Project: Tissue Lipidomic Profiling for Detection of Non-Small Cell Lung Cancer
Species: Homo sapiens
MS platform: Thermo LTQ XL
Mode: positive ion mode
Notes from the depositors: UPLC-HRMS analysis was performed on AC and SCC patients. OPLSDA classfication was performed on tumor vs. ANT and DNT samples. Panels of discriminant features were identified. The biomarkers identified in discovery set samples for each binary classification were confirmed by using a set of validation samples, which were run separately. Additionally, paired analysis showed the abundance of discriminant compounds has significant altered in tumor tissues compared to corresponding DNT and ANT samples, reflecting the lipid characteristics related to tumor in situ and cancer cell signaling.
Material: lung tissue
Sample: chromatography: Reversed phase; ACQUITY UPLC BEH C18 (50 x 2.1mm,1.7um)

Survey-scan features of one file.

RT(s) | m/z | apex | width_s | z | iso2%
602 | 592.5583 | 2.5e6 | 8 | - | -
603 | 197.1484 | 2.3e6 | 13 | - | -
610 | 745.5807 | 4.5e6 | 23 | - | -
610 | 759.5688 | 3.7e6 | 16 | - | -
613 | 592.5583 | 3.4e6 | 9 | - | -
617 | 887.6580 | 4.7e6 | 19 | - | -
618 | 734.5923 | 4.6e6 | 29 | - | -
622 | 735.5954 | 3.0e6 | 8 | - | -
624 | 792.6167 | 4.4e6 | 32 | - | -
625 | 799.6283 | 4.8e6 | 24 | - | -
625 | 767.5663 | 4.4e6 | 27 | - | -
630 | 103.1107 | 4.6e6 | 62 | - | -
631 | 565.5595 | 3.9e6 | 26 | - | -
633 | 566.5434 | 3.1e6 | 11 | - | -
635 | 798.5813 | 5.4e6 | 37 | - | -
635 | 750.5326 | 4.2e6 | 25 | - | -
636 | 159.0396 | 2.7e6 | 9 | - | -
637 | 636.5477 | 3.4e6 | 8 | - | -
639 | 748.6030 | 4.6e6 | 9 | - | -
641 | 721.5492 | 3.2e6 | 15 | - | -
641 | 770.5924 | 3.2e6 | 14 | - | -
644 | 644.5890 | 3.0e6 | 13 | - | -
645 | 768.5769 | 4.3e6 | 87 | - | -
645 | 568.5591 | 3.9e6 | 11 | - | -
646 | 777.6088 | 4.1e6 | 20 | - | -
646 | 785.5804 | 3.1e6 | 20 | - | -
648 | 823.6292 | 4.8e6 | 40 | - | -
649 | 841.6387 | 3.6e6 | 26 | - | -
650 | 282.2758 | 3.9e6 | 27 | - | -
650 | 850.6562 | 3.7e6 | 13 | - | -
651 | 756.5723 | 4.8e6 | 50 | - | -
653 | 662.5631 | 4.0e6 | 25 | - | -
662 | 848.6407 | 4.4e6 | 25 | - | -
662 | 745.5830 | 3.3e6 | 8 | - | -
664 | 771.5618 | 3.0e6 | 13 | - | -
666 | 663.4455 | 5.1e6 | 107 | - | -
667 | 866.6509 | 3.2e6 | 10 | - | -
672 | 795.5988 | 2.8e6 | 8 | - | -
674 | 777.6088 | 4.5e6 | 15 | - | -
674 | 798.5893 | 3.9e6 | 11 | - | -
676 | 823.6294 | 4.6e6 | 18 | - | -
679 | 804.5794 | 2.2e6 | 13 | - | -
685 | 866.6518 | 4.8e6 | 33 | - | -
685 | 606.5459 | 4.6e6 | 33 | - | -
685 | 749.5779 | 3.2e6 | 8 | - | -
686 | 282.2761 | 3.2e6 | 7 | - | -
689 | 870.6098 | 4.8e6 | 35 | - | -
691 | 766.5659 | 3.2e6 | 11 | - | -
692 | 806.6720 | 5.2e6 | 28 | - | -
694 | 820.5853 | 3.9e6 | 19 | - | -
697 | 838.6208 | 3.3e6 | 6 | - | -
697 | 721.5828 | 2.6e6 | 7 | - | -
701 | 846.6008 | 3.8e6 | 15 | - | -
701 | 282.2752 | 3.5e6 | 7 | - | -
701 | 124.9983 | 2.8e6 | 14 | - | -
704 | 852.6631 | 3.2e6 | 25 | - | -
706 | 361.2690 | 4.3e6 | 31 | - | -
707 | 804.6569 | 3.3e6 | 7 | - | -
709 | 683.4921 | 4.8e6 | 14 | - | -
709 | 792.5548 | 4.4e6 | 34 | - | -
709 | 745.5476 | 3.1e6 | 11 | - | -
710 | 799.6252 | 3.4e6 | 9 | - | -
710 | 627.5272 | 3.2e6 | 27 | - | -
710 | 664.5938 | 2.8e6 | 20 | - | -
710 | 721.5851 | 2.4e6 | 36 | - | -
712 | 718.5305 | 3.3e6 | 11 | - | -
716 | 797.6138 | 3.1e6 | 12 | - | -
717 | 606.5468 | 2.3e6 | 5 | - | -
718 | 683.4930 | 3.1e6 | 14 | - | -
720 | 778.5644 | 3.3e6 | 11 | - | -
722 | 1135.7773 | 4.0e6 | 20 | - | -
723 | 339.3416 | 4.6e6 | 30 | - | -
723 | 807.5990 | 3.6e6 | 19 | - | -
725 | 762.6445 | 3.4e6 | 6 | - | -
726 | 1134.7745 | 5.3e6 | 21 | - | -
728 | 757.5837 | 4.0e6 | 63 | - | -
728 | 406.3248 | 2.9e6 | 8 | - | -
729 | 744.5789 | 3.0e6 | 8 | - | -
730 | 705.5543 | 4.7e6 | 32 | - | -
731 | 748.5754 | 4.3e6 | 11 | - | -
731 | 802.6502 | 4.1e6 | 8 | - | -
731 | 792.5566 | 3.7e6 | 15 | - | -
732 | 282.2758 | 3.4e6 | 34 | - | -
734 | 648.5725 | 3.9e6 | 22 | - | -
737 | 370.3506 | 4.9e6 | 15 | - | -
739 | 643.5199 | 4.8e6 | 7 | - | -
739 | 807.5987 | 3.2e6 | 8 | - | -
739 | 589.5487 | 2.9e6 | 7 | - | -
742 | 733.5751 | 3.9e6 | 17 | - | -
744 | 1108.7591 | 3.6e6 | 15 | - | -
746 | 159.0397 | 2.6e6 | 9 | - | -
757 | 203.4156 | 3.4e6 | 63 | - | -
763 | 185.0551 | 2.5e6 | 29 | - | -
764 | 783.5971 | 2.4e6 | 14 | - | -
767 | 973.7242 | 3.9e6 | 13 | - | -
771 | 792.6274 | 2.7e6 | 16 | - | -
778 | 185.0744 | 3.2e6 | 25 | - | -
779 | 810.5888 | 4.2e6 | 8 | - | -
781 | 159.0397 | 2.8e6 | 19 | - | -
786 | 576.5642 | 4.8e6 | 35 | - | -
790 | 836.6594 | 2.7e6 | 11 | - | -
791 | 311.2179 | 4.4e6 | 24 | - | -
792 | 664.5779 | 5.4e6 | 25 | - | -
792 | 844.5943 | 2.9e6 | 11 | - | -
794 | 621.5932 | 5.0e6 | 28 | - | -
794 | 679.5570 | 2.7e6 | 11 | - | -
797 | 841.6950 | 5.2e6 | 35 | - | -
799 | 384.3422 | 5.0e6 | 24 | - | -
799 | 868.6662 | 4.5e6 | 18 | - | -
800 | 102.0904 | 5.4e6 | 32 | - | -
800 | 842.6519 | 5.0e6 | 28 | - | -
800 | 768.5433 | 4.0e6 | 25 | - | -
801 | 799.6580 | 5.2e6 | 28 | - | -
804 | 787.5957 | 5.2e6 | 23 | - | -
804 | 159.0397 | 3.1e6 | 16 | - | -
805 | 800.6413 | 4.8e6 | 15 | - | -
806 | 818.5792 | 5.3e6 | 25 | - | -
806 | 824.6410 | 3.9e6 | 18 | - | -
807 | 826.6585 | 5.0e6 | 42 | - | -
807 | 638.5631 | 3.3e6 | 29 | - | -
807 | 649.6237 | 2.6e6 | 11 | - | -
808 | 774.6250 | 5.2e6 | 23 | - | -
808 | 702.5336 | 4.4e6 | 14 | - | -
808 | 720.5805 | 3.4e6 | 23 | - | -
808 | 282.2756 | 3.2e6 | 14 | - | -
808 | 851.6595 | 2.9e6 | 11 | - | -
815 | 663.4450 | 3.9e6 | 15 | - | -
817 | 844.5941 | 3.7e6 | 17 | - | -
817 | 617.5988 | 3.4e6 | 7 | - | -
818 | 834.6267 | 4.3e6 | 10 | - | -
818 | 785.6442 | 3.2e6 | 16 | - | -
819 | 635.6094 | 3.8e6 | 10 | - | -
821 | 702.5345 | 4.5e6 | 10 | - | -
822 | 798.6718 | 5.0e6 | 6 | - | -
826 | 974.7361 | 5.2e6 | 13 | - | -
827 | 185.0546 | 4.2e6 | 35 | - | -
827 | 203.9187 | 3.7e6 | 12 | - | -
827 | 204.1694 | 3.3e6 | 11 | - | -
828 | 264.2645 | 2.8e6 | 10 | - | -
832 | 159.0393 | 3.4e6 | 18 | - | -
834 | 912.7503 | 5.1e6 | 10 | - | -
834 | 674.6351 | 3.4e6 | 12 | - | -
835 | 906.7202 | 4.2e6 | 23 | - | -
840 | 828.6371 | 4.3e6 | 16 | - | -
840 | 844.7191 | 3.3e6 | 8 | - | -
841 | 794.6761 | 5.1e6 | 16 | - | -
844 | 337.2699 | 5.3e6 | 11 | - | -
844 | 662.6371 | 4.4e6 | 15 | 1 | -
844 | 847.6145 | 4.3e6 | 16 | - | -
845 | 282.2753 | 3.3e6 | 27 | - | -
846 | 730.5650 | 3.2e6 | 24 | - | -
849 | 858.7136 | 4.4e6 | 12 | - | -
849 | 339.3414 | 3.3e6 | 27 | - | -
851 | 869.7128 | 5.3e6 | 12 | - | -
853 | 646.6071 | 2.7e6 | 10 | - | -
854 | 956.7801 | 3.3e6 | 24 | - | -
856 | 677.6564 | 4.8e6 | 11 | - | -
856 | 658.6433 | 4.4e6 | 15 | - | -
856 | 898.7156 | 3.7e6 | 15 | - | -
856 | 880.7413 | 3.2e6 | 10 | - | -
856 | 383.3270 | 3.0e6 | 15 | - | -
858 | 264.2654 | 5.4e6 | 16 | - | -
858 | 896.7322 | 3.8e6 | 12 | - | -
859 | 762.6531 | 4.6e6 | 12 | - | -
861 | 962.7478 | 4.1e6 | 7 | - | -
862 | 672.6197 | 4.4e6 | 14 | - | -
862 | 282.2769 | 4.0e6 | 64 | - | -
862 | 958.7974 | 4.0e6 | 29 | - | -
867 | 934.7948 | 4.5e6 | 19 | - | -
868 | 855.7354 | 4.4e6 | 19 | - | -
869 | 102.0919 | 2.2e6 | 16 | - | -
872 | 871.7313 | 4.8e6 | 15 | - | -
875 | 599.4986 | 3.1e6 | 11 | - | -
878 | 1030.7962 | 4.9e6 | 13 | 1 | -
879 | 703.5969 | 2.9e6 | 8 | - | -
880 | 790.6850 | 5.4e6 | 11 | - | -
883 | 892.7854 | 2.9e6 | 23 | - | -
885 | 918.8003 | 5.2e6 | 23 | 1 | -
885 | 660.6601 | 3.8e6 | 15 | - | -
885 | 789.6749 | 2.7e6 | 12 | - | -
891 | 572.5726 | 3.5e6 | 12 | - | -
892 | 1024.8848 | 5.4e6 | 5 | - | -
895 | 1093.9273 | 2.5e6 | 20 | - | -
896 | 1129.3070 | 4.3e6 | 8 | - | -
896 | 256.2619 | 1.8e6 | 7 | - | -
897 | 868.7323 | 4.1e6 | 12 | - | -
897 | 577.5154 | 3.1e6 | 7 | - | -
897 | 942.8059 | 2.6e6 | 12 | - | -
898 | 1023.8802 | 4.6e6 | 16 | - | -
898 | 605.5459 | 4.6e6 | 30 | - | -
899 | 573.4841 | 3.7e6 | 7 | - | -
902 | 430.3733 | 2.3e6 | 11 | - | -
907 | 918.8043 | 3.6e6 | 7 | - | -
907 | 274.2725 | 2.4e6 | 16 | - | -
910 | 623.4991 | 2.7e6 | 10 | - | -
913 | 1077.9324 | 3.9e6 | 8 | - | -
914 | 1076.9282 | 3.0e6 | 17 | - | -
914 | 1092.9220 | 2.8e6 | 12 | - | -
914 | 119.1061 | 2.2e6 | 16 | - | -
915 | 920.7629 | 4.0e6 | 12 | - | -
916 | 858.7480 | 4.8e6 | 12 | 1 | -
916 | 445.3645 | 3.8e6 | 31 | - | -
925 | 575.4980 | 4.6e6 | 10 | - | -
927 | 876.7744 | 3.8e6 | 9 | - | -
936 | 1078.9312 | 3.6e6 | 28 | - | -
939 | 445.3633 | 3.3e6 | 12 | - | -
942 | 950.8052 | 2.8e6 | 8 | - | -
943 | 100.1981 | 4.0e6 | 12 | - | -
943 | 895.7035 | 3.4e6 | 6 | - | -
944 | 905.7447 | 5.1e6 | 8 | 1 | -
944 | 853.7152 | 4.4e6 | 12 | - | -
944 | 100.1969 | 3.3e6 | 8 | - | -
945 | 576.5014 | 3.2e6 | 13 | - | -
950 | 836.7621 | 4.5e6 | 8 | - | -
950 | 274.2715 | 4.4e6 | 62 | - | -
951 | 228.1937 | 3.0e6 | 12 | - | -
957 | 100.4212 | 4.4e6 | 8 | - | -
959 | 104.1144 | 1.6e6 | 11 | - | -
961 | 880.8046 | 5.1e6 | 8 | - | -
961 | 551.4975 | 3.9e6 | 14 | - | -
962 | 310.3069 | 2.3e6 | 10 | - | -
963 | 908.7658 | 4.6e6 | 13 | - | -
969 | 864.7928 | 4.3e6 | 11 | 1 | -
969 | 954.8381 | 4.3e6 | 11 | - | -
971 | 119.1062 | 4.2e6 | 72 | - | -
971 | 368.4226 | 3.2e6 | 49 | - | -
975 | 664.4515 | 2.8e6 | 8 | - | -
975 | 605.5455 | 2.7e6 | 10 | - | -
977 | 909.7801 | 3.9e6 | 12 | - | -
984 | 898.7787 | 2.4e6 | 13 | - | -
995 | 369.3499 | 3.2e6 | 13 | - | -
1008 | 256.2623 | 3.0e6 | 13 | - | -
1016 | 282.2780 | 4.8e6 | 64 | - | -
1016 | 368.4239 | 3.4e6 | 11 | - | -
1019 | 601.5158 | 2.3e6 | 12 | - | -
1019 | 104.1151 | 2.2e6 | 11 | - | -
1021 | 130.1587 | 2.8e6 | 18 | - | -
1023 | 172.1326 | 2.1e6 | 13 | - | -
1027 | 368.4236 | 2.7e6 | 27 | - | -
1035 | 369.3505 | 3.5e6 | 11 | - | -
1036 | 256.2625 | 4.2e6 | 25 | - | -
1042 | 284.2937 | 2.5e6 | 8 | - | -
1047 | 116.1433 | 2.6e6 | 24 | - | -
1055 | 104.1152 | 2.4e6 | 14 | - | -
1059 | 664.4543 | 3.1e6 | 25 | - | -
1062 | 116.1432 | 3.0e6 | 14 | - | -
1067 | 256.2625 | 3.2e6 | 18 | - | -
